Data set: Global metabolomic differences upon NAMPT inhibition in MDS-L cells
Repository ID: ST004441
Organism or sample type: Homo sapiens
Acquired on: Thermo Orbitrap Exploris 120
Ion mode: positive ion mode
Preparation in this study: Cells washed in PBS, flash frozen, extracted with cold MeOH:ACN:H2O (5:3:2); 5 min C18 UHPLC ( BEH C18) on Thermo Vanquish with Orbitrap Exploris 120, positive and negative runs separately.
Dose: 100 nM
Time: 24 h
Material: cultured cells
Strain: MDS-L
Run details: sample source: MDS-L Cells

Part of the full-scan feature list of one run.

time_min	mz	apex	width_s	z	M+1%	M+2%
2.32	124.087	6.2e5	1	-	-	-
2.32	442.259	1.6e6	2	1	30	4
2.37	664.464	6.0e5	1	1	35	10
2.37	335.219	1.6e6	2	1	18	1
2.38	395.363	1.8e6	2	1	25	3
2.38	620.437	7.9e5	2	1	34	9
2.38	417.345	6.8e5	2	1	24	-
2.38	576.411	8.0e5	1	1	30	6
2.39	532.385	7.1e5	2	1	30	6
2.39	113.071	5.9e5	1	-	-	-
2.39	537.340	5.4e5	2	1	33	-
2.39	399.251	1.0e6	1	1	20	-
2.39	421.233	9.8e5	1	1	19	-
2.39	493.314	8.6e5	1	1	28	5
2.39	488.359	5.7e5	1	1	22	-
2.39	444.309	5.1e5	1	1	25	-
2.41	360.362	9.8e7	4	1	28	4
2.42	548.852	6.2e5	2	2	80	-
2.42	546.375	5.4e5	2	2	60	-
2.43	526.839	1.0e6	2	2	54	-
2.43	524.361	9.7e5	2	2	51	-
2.43	113.071	7.2e5	1	-	-	-
2.43	83.060	6.9e5	1	-	-	-
2.43	504.826	1.9e6	2	2	58	-
2.43	502.348	1.4e6	2	2	50	-
2.43	507.304	9.0e5	2	2	48	-
2.44	482.813	2.8e6	2	2	50	-
2.44	485.290	1.3e6	2	2	52	-
2.44	480.335	1.9e6	2	2	61	-
2.44	458.322	9.9e5	2	2	60	-
2.45	460.800	3.1e6	2	2	50	-
2.45	463.277	1.9e6	2	2	49	-
2.46	441.264	1.8e6	2	2	47	-
2.46	438.787	9.7e5	2	2	53	-
2.46	854.584	9.2e5	2	1	43	14
2.46	859.539	5.7e5	2	1	45	16
2.47	810.558	1.5e6	2	1	47	12
2.47	815.513	1.0e6	2	1	47	14
2.47	113.071	5.9e5	1	-	-	-
2.47	766.532	2.3e6	2	1	43	11
